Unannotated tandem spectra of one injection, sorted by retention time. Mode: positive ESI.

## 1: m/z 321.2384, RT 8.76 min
mz = 321.2409; 319.2231; 303.2233; 278.3079; 275.2276; 199.2160
Int. = 999; 114; 31; 42; 42; 43

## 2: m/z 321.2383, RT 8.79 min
mz = 321.2403; 319.2220; 272.1447; 216.9856; 213.2693; 207.0608; 187.1188; 159.1196
Int. = 999; 143; 35; 34; 32; 24; 34; 27

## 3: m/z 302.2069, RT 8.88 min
mz = 302.2098; 285.2151; 247.1681; 229.1550; 187.1107; 175.1480; 161.1347; 151.1128; 147.1150; 145.1000
Int. = 999; 125; 106; 141; 108; 114; 230; 127; 120; 104

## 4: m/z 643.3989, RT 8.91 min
mz = 641.2580; 540.2192; 359.1826; 347.1977; 343.2265; 342.1822; 341.1783; 340.9215; 321.2435; 319.2276
Int. = 160; 70; 165; 101; 69; 304; 999; 67; 79; 107

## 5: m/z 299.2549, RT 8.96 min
mz = 235.2054; 218.1975; 217.1948; 193.1942; 151.1093; 135.1147; 133.1018; 119.0834; 113.0977; 109.0995
Int. = 983; 210; 999; 183; 166; 177; 275; 264; 168; 165

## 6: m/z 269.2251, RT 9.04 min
mz = 269.2252; 248.2396; 247.2249; 230.2219; 229.2155; 213.1631; 211.2042; 183.1168; 159.1110; 147.1124
Int. = 174; 86; 429; 245; 999; 75; 180; 72; 93; 93

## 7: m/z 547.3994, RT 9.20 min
mz = 547.4029; 533.2584; 463.2101; 461.2227; 460.2254; 435.2155; 329.2037; 312.1914; 311.1882; 293.1793
Int. = 160; 169; 185; 146; 138; 176; 220; 136; 999; 361

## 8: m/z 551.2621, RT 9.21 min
mz = 551.2661; 534.2544; 533.2556; 523.2694; 463.2129; 461.2309; 312.1914; 311.1897; 299.1935; 293.1768
Int. = 999; 54; 106; 95; 50; 76; 52; 85; 121; 75

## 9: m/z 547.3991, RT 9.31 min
mz = 522.2665; 521.2535; 493.2478; 420.2297; 330.2060; 329.1971; 312.1932; 311.1900; 294.1810; 293.1786
Int. = 133; 242; 110; 111; 126; 463; 132; 999; 125; 754

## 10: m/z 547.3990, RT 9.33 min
mz = 547.4037; 521.2523; 477.2188; 476.2215; 330.2057; 329.1990; 312.1941; 311.1887; 295.1914; 293.1799
Int. = 170; 178; 132; 191; 153; 536; 311; 999; 95; 366

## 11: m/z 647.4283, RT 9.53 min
mz = 647.4372; 601.2520; 361.2077; 356.7295; 344.2015; 343.1932; 328.2142; 203.1570; 190.0741; 172.1730
Int. = 165; 70; 230; 70; 114; 999; 66; 110; 73; 78

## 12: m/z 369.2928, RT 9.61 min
mz = 369.2981; 367.2595; 352.2511; 299.1856; 261.1940; 222.0945; 190.0851; 180.0456; 140.0137; 109.0979
Int. = 999; 93; 80; 73; 84; 69; 84; 97; 109; 102

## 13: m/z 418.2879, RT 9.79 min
mz = 418.2887; 361.2413; 227.1345; 219.0929; 188.0466; 172.0712; 171.0653; 153.0550; 125.0584
Int. = 569; 467; 912; 299; 773; 642; 620; 999; 467

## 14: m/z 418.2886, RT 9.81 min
mz = 418.2917; 416.2840; 361.2387; 249.1112; 228.1305; 227.1270; 171.0682; 159.1143; 153.0535; 135.0432
Int. = 619; 249; 190; 224; 249; 789; 678; 292; 999; 424

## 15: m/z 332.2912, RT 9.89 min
mz = 332.2920; 313.3106; 269.1575; 223.0882; 169.0918; 133.0970; 123.1000; 122.0958; 105.0703; 104.0616
Int. = 999; 215; 241; 481; 233; 270; 222; 365; 554; 248

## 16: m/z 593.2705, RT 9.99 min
mz = 593.2736; 591.2573; 590.3662; 534.2520; 533.2578; 473.2281; 460.2224; 262.1421; 121.0631; 105.0715
Int. = 999; 422; 185; 139; 240; 114; 157; 112; 145; 117

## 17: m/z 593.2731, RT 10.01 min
mz = 593.2779; 591.3650; 591.2668; 590.3640; 590.2511; 565.2700; 534.2621; 533.2546; 460.2189; 216.1313
Int. = 999; 272; 163; 183; 190; 101; 120; 317; 119; 113

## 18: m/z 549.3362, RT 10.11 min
mz = 549.3378; 547.3723; 547.3298; 546.3734; 533.2861; 437.2204; 378.1904; 307.0916; 276.1553; 225.0749
Int. = 999; 89; 110; 143; 59; 82; 87; 78; 72; 67

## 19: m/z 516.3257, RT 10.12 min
mz = 516.3289; 404.2037; 275.2620; 258.2462; 257.2477; 248.1227; 240.2432; 239.2360; 203.1209; 109.0998
Int. = 999; 77; 91; 87; 208; 144; 98; 268; 77; 77

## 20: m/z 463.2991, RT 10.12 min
mz = 463.3005; 461.2322; 445.3683; 421.3144; 397.3574; 188.0527; 174.0673; 141.1399; 134.0927
Int. = 999; 68; 126; 95; 62; 54; 81; 89; 55

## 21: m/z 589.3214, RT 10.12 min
mz = 589.3217; 587.2399; 586.3854; 570.8016; 551.4247; 512.2346; 477.2635; 295.1917; 281.1333; 134.0947
Int. = 999; 120; 142; 90; 116; 146; 172; 92; 95; 82

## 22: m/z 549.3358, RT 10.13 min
mz = 549.3381; 547.3635; 546.3629; 489.3146; 437.2081; 377.1947; 331.2138; 225.0734; 207.0648; 188.0520
Int. = 999; 59; 85; 61; 60; 67; 71; 98; 64; 61

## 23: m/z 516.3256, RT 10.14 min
mz = 516.3276; 404.2052; 366.3003; 344.1879; 276.2516; 257.2477; 248.1254; 239.2357; 221.1214; 202.1220
Int. = 999; 105; 84; 158; 102; 391; 115; 294; 96; 165

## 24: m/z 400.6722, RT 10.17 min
mz = 385.6635; 368.1678; 292.1333; 219.0935; 191.1059; 188.0524; 183.1209; 149.0403; 139.0571; 134.0960
Int. = 131; 132; 144; 619; 219; 491; 139; 116; 134; 999

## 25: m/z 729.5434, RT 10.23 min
mz = 729.5470; 727.6815; 726.4398; 606.2993; 430.2929; 426.2406; 371.2472; 340.6936; 323.1502; 133.1015
Int. = 999; 40; 33; 35; 52; 49; 48; 45; 57; 46

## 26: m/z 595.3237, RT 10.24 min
mz = 595.3264; 593.3760; 593.2697; 567.2928; 566.2927; 479.2552; 477.2630; 434.2394; 363.2421; 203.1653
Int. = 999; 139; 138; 142; 96; 176; 103; 90; 114; 85

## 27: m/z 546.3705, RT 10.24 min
mz = 521.2603; 503.2408; 493.2662; 476.2185; 463.2178; 461.1915; 433.2277; 421.2360; 225.0729; 137.1308
Int. = 314; 609; 217; 999; 217; 325; 333; 376; 487; 233

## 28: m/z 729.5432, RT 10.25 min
mz = 729.5471; 727.5374; 685.4415; 568.4050; 430.2884; 401.3012; 388.2079; 385.1418; 184.0693
Int. = 999; 28; 17; 19; 12; 12; 18; 18; 25

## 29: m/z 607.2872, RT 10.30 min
mz = 607.2906; 579.2977; 550.2574; 536.2699; 535.2654; 534.2555; 533.2542; 462.2420; 461.2280; 134.0942
Int. = 999; 44; 52; 50; 163; 112; 151; 47; 49; 37

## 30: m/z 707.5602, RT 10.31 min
mz = 705.4723; 690.8981; 484.3867; 451.3649; 365.2563; 364.2527; 363.2493; 231.1728; 227.1953; 143.1424
Int. = 130; 112; 114; 125; 168; 609; 999; 104; 105; 183

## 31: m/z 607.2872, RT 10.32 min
mz = 607.2901; 550.2562; 536.2711; 535.2704; 534.2560; 533.2527; 520.2449; 461.2335; 460.2250; 340.2220
Int. = 999; 48; 123; 184; 74; 207; 27; 47; 69; 26

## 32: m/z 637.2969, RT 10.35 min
mz = 637.3000; 635.3748; 560.2358; 559.2296; 549.2506; 532.2496; 531.2436; 503.2432; 485.2365; 159.0760
Int. = 999; 150; 62; 69; 196; 69; 163; 64; 98; 85

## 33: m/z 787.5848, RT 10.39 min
mz = 787.5902; 785.6465; 650.2826; 496.2978; 451.2209; 431.1935; 377.1208; 350.2831; 219.0924; 184.0738
Int. = 999; 15; 16; 14; 18; 22; 14; 15; 15; 30

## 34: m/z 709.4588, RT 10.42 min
mz = 709.4641; 707.2983; 705.5007; 699.9216; 388.7340; 351.1921; 237.1130; 209.2142; 188.0531; 184.0736
Int. = 999; 45; 138; 41; 66; 63; 54; 64; 49; 48

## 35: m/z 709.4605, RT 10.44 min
mz = 709.4621; 705.5061; 497.3269; 493.3357; 291.1815; 241.2537; 221.1365; 176.1179; 165.1022; 149.1379
Int. = 999; 39; 43; 32; 37; 38; 37; 39; 36; 32

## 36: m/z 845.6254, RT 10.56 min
mz = 845.6326; 619.7983; 479.2902; 386.2208; 316.8933; 310.1710; 239.1761; 219.0925; 188.0547; 184.0737
Int. = 999; 42; 57; 41; 40; 41; 43; 52; 43; 71

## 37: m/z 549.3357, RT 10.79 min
mz = 549.3378; 546.3687; 489.3192; 225.0757; 207.0669; 188.0505; 179.1500; 179.0704; 161.0583; 134.0942
Int. = 999; 85; 111; 239; 133; 78; 77; 169; 131; 181

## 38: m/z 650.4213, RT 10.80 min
mz = 650.4249; 605.2650; 559.2365; 549.2481; 532.2363; 531.2381; 515.2505; 503.2380; 459.2194; 284.1471
Int. = 665; 344; 533; 999; 279; 528; 222; 239; 242; 351

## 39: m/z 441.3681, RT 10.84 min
mz = 441.3723; 287.2370; 235.1677; 188.0527; 149.0924; 137.1325; 134.0950; 133.0981; 121.1016; 107.0891
Int. = 999; 260; 117; 124; 121; 128; 110; 159; 116; 111

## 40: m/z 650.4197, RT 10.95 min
mz = 650.4222; 637.4647; 593.2723; 575.2686; 566.2917; 503.2489; 488.2137; 448.2231; 421.2486; 344.1718
Int. = 788; 484; 850; 627; 999; 496; 559; 496; 825; 496

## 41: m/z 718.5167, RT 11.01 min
mz = 700.5044; 683.5046; 571.4747; 570.4707; 552.4612; 549.4850; 498.3137; 284.2220; 266.2094; 149.0559
Int. = 128; 205; 370; 999; 128; 163; 130; 281; 142; 563

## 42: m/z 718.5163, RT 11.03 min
mz = 682.5018; 572.4810; 571.4745; 570.4717; 550.4859; 328.2833; 302.2318; 284.2212; 266.2102; 149.0564
Int. = 203; 179; 282; 999; 170; 215; 291; 346; 281; 459

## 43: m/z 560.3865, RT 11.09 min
mz = 560.3930; 558.3704; 503.3358; 484.2328; 448.2652; 291.2281; 197.0793; 195.0615; 179.0728; 151.0790
Int. = 999; 435; 198; 162; 160; 245; 502; 250; 543; 268

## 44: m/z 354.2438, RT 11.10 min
mz = 354.2463; 331.3091; 313.2910; 306.2777; 294.2241; 236.2391; 221.8914; 119.0801; 119.0170; 112.0221
Int. = 999; 31; 41; 22; 27; 81; 20; 21; 66; 162

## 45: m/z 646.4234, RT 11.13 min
mz = 646.4276; 644.4111; 586.4112; 474.2739; 472.2679; 362.1520; 302.1376; 262.1455; 256.1288; 207.1345
Int. = 947; 999; 138; 118; 125; 115; 114; 117; 98; 112

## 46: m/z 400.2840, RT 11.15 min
mz = 400.2857; 398.3874; 397.3818; 368.2678; 227.2330; 174.0587; 158.1092; 147.1138; 134.0946; 123.1134
Int. = 999; 169; 102; 84; 111; 84; 85; 84; 159; 87

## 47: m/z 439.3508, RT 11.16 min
mz = 439.3529; 437.3306; 437.2236; 371.8865; 301.2073; 233.1728; 182.1064; 177.1258; 149.0936; 131.0901
Int. = 999; 111; 173; 72; 74; 77; 79; 82; 116; 116

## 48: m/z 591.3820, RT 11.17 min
mz = 591.3868; 589.3906; 486.9490; 480.2722; 479.2602; 367.1255; 349.1244; 193.0966; 135.1007; 134.0962
Int. = 999; 63; 56; 52; 128; 52; 63; 52; 72; 89

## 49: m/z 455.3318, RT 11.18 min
mz = 433.2789; 284.2000; 283.1879; 188.0477; 172.0726; 171.0639; 154.0574; 153.0544; 144.8621; 125.0598
Int. = 44; 56; 383; 55; 56; 284; 112; 999; 45; 32

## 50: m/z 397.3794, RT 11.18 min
mz = 397.3825; 354.2493; 241.2525; 227.2316; 219.0937; 188.0510; 160.0409; 134.0959; 123.1177; 111.1152
Int. = 999; 591; 755; 417; 399; 610; 483; 619; 403; 347

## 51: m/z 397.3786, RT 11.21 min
mz = 397.3831; 395.3088; 342.1532; 242.2564; 241.2533; 219.0914; 188.0511; 160.0435; 134.0949; 109.1001
Int. = 322; 168; 154; 209; 999; 380; 328; 210; 454; 232

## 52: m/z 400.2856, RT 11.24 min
mz = 400.2886; 354.2453; 242.2540; 241.2534; 219.0952; 188.0552; 160.0413; 152.0535; 134.0971; 109.1063
Int. = 999; 77; 82; 391; 100; 68; 97; 42; 123; 41

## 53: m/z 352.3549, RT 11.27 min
mz = 352.3573; 332.3090; 331.3023; 313.2887; 259.1967; 247.2440; 235.1757; 198.1829; 184.1678; 139.1113
Int. = 999; 19; 59; 28; 21; 30; 24; 21; 19; 23

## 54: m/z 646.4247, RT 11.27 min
mz = 646.4299; 644.4166; 587.4045; 586.4072; 559.2691; 526.3812; 474.2784; 280.1553; 262.1421; 234.1485
Int. = 999; 111; 132; 131; 166; 98; 80; 89; 102; 135

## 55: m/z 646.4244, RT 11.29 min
mz = 646.4286; 644.4078; 633.3089; 587.2643; 559.2681; 549.2827; 503.2399; 485.2385; 414.2598; 280.1536
Int. = 999; 205; 283; 311; 824; 187; 182; 127; 126; 132

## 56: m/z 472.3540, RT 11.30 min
mz = 395.3160; 322.1546; 283.1891; 189.0765; 172.0703; 171.0651; 153.0535; 135.0444; 134.0935; 125.0597
Int. = 86; 86; 158; 124; 175; 999; 906; 110; 161; 327

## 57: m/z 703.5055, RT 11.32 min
mz = 703.5151; 701.1993; 571.4749; 570.4732; 552.4719; 316.2491; 298.2334; 280.2275; 254.2464; 252.2308
Int. = 710; 236; 543; 999; 210; 226; 410; 244; 183; 284

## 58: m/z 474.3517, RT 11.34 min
mz = 474.3549; 365.1897; 362.2326; 305.1293; 283.1901; 252.1242; 249.0699; 171.0653; 153.0526; 125.0589
Int. = 999; 66; 41; 48; 37; 44; 77; 160; 123; 61

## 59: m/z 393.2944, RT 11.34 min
mz = 393.2975; 391.2853; 279.1488; 219.0948; 188.0531; 171.0677; 167.0347; 150.0276; 149.0229; 134.0941
Int. = 999; 116; 33; 84; 116; 38; 85; 60; 763; 66

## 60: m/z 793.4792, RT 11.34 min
mz = 793.4865; 651.5511; 610.4454; 544.2974; 493.2563; 491.2613; 372.2347; 185.0838; 184.0744; 93.0661
Int. = 999; 74; 65; 62; 66; 227; 73; 71; 145; 70

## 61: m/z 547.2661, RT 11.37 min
mz = 547.2722; 505.2516; 504.2455; 491.2402; 489.2258; 476.2505; 476.2170; 475.2140; 473.1961; 461.1988
Int. = 999; 77; 168; 82; 115; 119; 130; 111; 159; 84

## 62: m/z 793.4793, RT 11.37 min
mz = 793.4858; 545.3143; 544.2865; 543.2939; 492.2670; 491.2612; 413.2675; 188.0589; 184.0729; 125.0564
Int. = 999; 47; 63; 119; 57; 163; 70; 61; 109; 50

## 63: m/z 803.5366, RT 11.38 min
mz = 415.2711; 414.2690; 413.2673; 302.1426; 301.1418
Int. = 45; 228; 999; 37; 113

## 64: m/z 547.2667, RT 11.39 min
mz = 547.2704; 516.2533; 489.2237; 487.2528; 476.2488; 476.2199; 475.2145; 473.1963; 219.0930; 134.0979
Int. = 999; 139; 78; 117; 115; 129; 117; 154; 128; 90

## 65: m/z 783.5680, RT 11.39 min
mz = 415.2748; 414.2708; 413.2655; 394.3032; 393.2977; 392.2865; 391.2814; 301.1408; 189.0160; 184.0723
Int. = 48; 280; 999; 281; 820; 161; 464; 183; 38; 49

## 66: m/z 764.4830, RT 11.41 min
mz = 415.2712; 414.2692; 413.2666; 392.2822; 376.2130; 375.2191; 374.2131; 301.1404
Int. = 31; 240; 744; 38; 97; 224; 999; 61

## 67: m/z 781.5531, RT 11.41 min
mz = 431.2780; 415.2731; 414.2708; 413.2677; 393.2959; 392.2864; 391.2829; 301.1419; 279.1576
Int. = 35; 48; 300; 999; 161; 244; 737; 110; 34

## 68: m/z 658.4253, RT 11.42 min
mz = 658.4286; 598.4032; 486.2815; 426.2608; 292.1546; 274.1426; 269.1440; 267.1228; 246.1521; 228.1375
Int. = 999; 146; 165; 116; 162; 150; 131; 94; 172; 104

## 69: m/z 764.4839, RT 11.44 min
mz = 415.2675; 414.2700; 413.2667; 392.2878; 391.2805; 376.2108; 375.2159; 374.2132; 301.1395; 203.1542
Int. = 32; 192; 628; 77; 118; 98; 283; 999; 51; 33

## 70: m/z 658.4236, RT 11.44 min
mz = 658.4310; 598.4059; 487.2900; 486.2799; 314.1322; 292.1569; 274.1411; 256.1307; 246.1468; 228.1375
Int. = 999; 132; 58; 99; 58; 127; 111; 59; 116; 81

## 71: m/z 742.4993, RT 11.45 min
mz = 393.2879; 392.2867; 391.2819; 376.2126; 375.2151; 374.2130; 352.2324; 320.2042
Int. = 47; 135; 481; 63; 222; 999; 70; 34

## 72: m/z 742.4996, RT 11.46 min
mz = 393.2911; 392.2854; 391.2824; 376.2116; 375.2151; 374.2133
Int. = 45; 114; 497; 59; 235; 999

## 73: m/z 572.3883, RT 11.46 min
mz = 572.3925; 570.4297; 569.4316; 476.3622; 400.2481; 348.1405; 288.1198; 266.1393; 248.1291; 175.1120
Int. = 999; 68; 120; 61; 77; 78; 116; 55; 157; 59

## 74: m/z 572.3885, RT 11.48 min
mz = 572.3927; 569.4277; 512.3742; 460.2656; 400.2466; 348.1388; 288.1212; 266.1400; 248.1277; 202.1232
Int. = 999; 76; 61; 89; 107; 51; 83; 59; 109; 77

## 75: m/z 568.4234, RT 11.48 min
mz = 568.4280; 512.3664; 477.3673; 476.3643; 460.2698; 288.1220; 266.1382; 248.1271; 202.1203; 199.1477
Int. = 999; 236; 339; 548; 283; 259; 574; 450; 602; 246

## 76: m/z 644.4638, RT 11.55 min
mz = 644.4731; 642.4539; 641.4476; 626.4643; 477.3156; 390.2415; 373.2326; 271.1844; 177.1326; 166.0697
Int. = 999; 577; 647; 568; 583; 513; 390; 302; 319; 337

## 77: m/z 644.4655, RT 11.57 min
mz = 644.4686; 641.4492; 626.4597; 391.2491; 390.2471; 373.2366; 372.2353; 358.2159; 235.1424; 219.1032
Int. = 999; 420; 243; 378; 651; 294; 426; 191; 193; 273

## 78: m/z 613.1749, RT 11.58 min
mz = 613.1807; 587.1840; 586.1822; 586.1432; 585.1868; 534.2686; 525.1205; 461.2289; 149.1318; 134.0901
Int. = 999; 124; 78; 65; 78; 121; 116; 101; 90; 94

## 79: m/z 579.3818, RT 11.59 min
mz = 579.3847; 577.5126; 577.3763; 523.3164; 518.8206; 438.7150; 219.0971; 188.0505; 134.0922; 116.0686
Int. = 999; 120; 337; 110; 93; 90; 89; 164; 125; 90

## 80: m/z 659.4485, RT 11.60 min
mz = 659.4580; 657.5311; 600.4396; 547.3377; 487.3184; 443.3186; 274.1438; 223.1440; 134.0935; 131.0833
Int. = 999; 119; 112; 131; 119; 114; 202; 120; 110; 114

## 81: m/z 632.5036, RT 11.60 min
mz = 632.5124; 607.2899; 563.2980; 561.2850; 533.2565; 473.2335; 462.2322; 460.2244; 448.2157; 376.2268
Int. = 294; 301; 288; 999; 206; 227; 210; 210; 246; 252

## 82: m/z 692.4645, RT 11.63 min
mz = 692.4705; 690.9590; 690.5132; 690.4694; 689.3768; 632.4451; 580.3569; 520.3245; 228.0856; 179.0730
Int. = 999; 108; 98; 106; 109; 122; 100; 116; 126; 101

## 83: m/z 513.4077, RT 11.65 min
mz = 513.4120; 511.3613; 509.9305; 434.4678; 413.2692; 360.8511; 272.1935; 188.0547; 134.8328
Int. = 999; 191; 44; 31; 51; 48; 26; 37; 38

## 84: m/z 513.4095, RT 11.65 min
mz = 513.4122; 511.4991; 511.4228; 511.3578; 511.2582; 434.4760; 327.1957; 257.1153; 188.0501; 134.0956
Int. = 999; 46; 42; 246; 40; 47; 36; 38; 37; 46

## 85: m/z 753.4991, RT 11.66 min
mz = 753.4969; 751.7148; 750.5294; 740.3883; 592.4856; 349.1898; 238.1743; 219.0925; 163.0774; 161.0483
Int. = 999; 59; 62; 56; 103; 73; 61; 98; 54; 53

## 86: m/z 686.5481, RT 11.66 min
mz = 686.5499; 684.5769; 555.4755; 554.4802; 391.2533; 390.2430; 374.2424; 372.2401; 360.2244; 358.2208
Int. = 198; 150; 114; 133; 254; 999; 120; 134; 154; 180

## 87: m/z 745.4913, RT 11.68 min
mz = 745.4935; 743.6292; 743.4956; 742.6292; 686.4757; 685.4771; 663.4979; 491.3557; 337.1782; 153.0881
Int. = 999; 133; 179; 138; 133; 282; 153; 202; 170; 137

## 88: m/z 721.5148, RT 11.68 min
mz = 721.5200; 719.4789; 718.5444; 718.4374; 676.6069; 663.4922; 550.4954; 523.2468; 184.0770; 137.0961
Int. = 999; 201; 113; 78; 86; 135; 117; 78; 204; 84

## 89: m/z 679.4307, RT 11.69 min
mz = 679.4354; 677.4977; 677.4227; 617.3983; 561.3444; 505.2677; 279.0869; 233.0869; 219.0977; 217.0885
Int. = 308; 826; 999; 176; 100; 125; 240; 146; 99; 99

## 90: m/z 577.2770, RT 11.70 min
mz = 577.2812; 575.4160; 564.2673; 550.2907; 549.2843; 504.2463; 503.2423; 477.2279; 476.2252; 421.2389
Int. = 999; 117; 149; 207; 432; 284; 539; 115; 186; 119

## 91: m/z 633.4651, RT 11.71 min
mz = 633.4686; 631.4488; 577.4590; 561.2875; 372.2487; 269.1487; 251.1359; 203.1549; 140.0554; 106.0738
Int. = 999; 136; 182; 102; 81; 65; 80; 72; 61; 60

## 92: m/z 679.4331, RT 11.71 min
mz = 679.4389; 677.4952; 677.4256; 618.3982; 617.4055; 279.0857; 239.0972; 219.0983; 207.1020; 189.0945
Int. = 294; 999; 517; 79; 135; 79; 74; 130; 91; 79

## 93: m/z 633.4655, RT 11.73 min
mz = 633.4683; 631.4373; 630.4342; 577.4625; 562.2963; 561.2761; 269.1508; 219.0904; 146.1241; 119.0833
Int. = 999; 74; 62; 107; 62; 110; 53; 60; 85; 56

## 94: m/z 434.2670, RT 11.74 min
mz = 434.2691; 432.3576; 431.3683; 406.2470; 390.2052; 363.1638; 186.0366
Int. = 999; 49; 71; 71; 61; 60; 50

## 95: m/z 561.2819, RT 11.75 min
mz = 561.2847; 559.3792; 535.2994; 533.2529; 532.2430; 505.2491; 504.2555; 476.2205; 435.2515; 434.2470
Int. = 999; 122; 193; 129; 206; 122; 127; 187; 122; 126

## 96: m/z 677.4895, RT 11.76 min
mz = 677.4941; 675.4601; 674.4597; 659.3439; 279.0836; 262.0838; 239.0928; 233.0784; 219.0985; 193.0804
Int. = 999; 70; 41; 45; 67; 43; 54; 86; 52; 64

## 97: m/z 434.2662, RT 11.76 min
mz = 434.2712; 432.3881; 431.3828; 140.0531; 121.0981
Int. = 999; 102; 70; 74; 125

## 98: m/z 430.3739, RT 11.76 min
mz = 430.3763; 411.3668; 393.3549; 389.2368; 388.2280; 253.1943; 231.1641; 175.1127; 159.1147; 157.1013
Int. = 999; 287; 264; 160; 545; 194; 183; 221; 158; 236

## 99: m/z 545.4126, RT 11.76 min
mz = 545.4171; 543.5089; 543.3734; 537.2101; 292.1357; 223.0986; 219.0968; 188.0481; 135.0800; 134.0891
Int. = 999; 112; 93; 82; 132; 85; 117; 141; 85; 174

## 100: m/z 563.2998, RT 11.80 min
mz = 563.3041; 536.3034; 535.3013; 534.2633; 507.2737; 461.2351; 447.2185; 436.2571; 435.2537; 433.2024
Int. = 999; 36; 109; 31; 31; 36; 77; 25; 83; 25

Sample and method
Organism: Cyanobacteria
Acquired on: maXis
Preparation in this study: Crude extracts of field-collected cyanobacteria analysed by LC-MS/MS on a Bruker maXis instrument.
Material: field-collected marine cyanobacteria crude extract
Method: maXis LC-MS/MS
Study: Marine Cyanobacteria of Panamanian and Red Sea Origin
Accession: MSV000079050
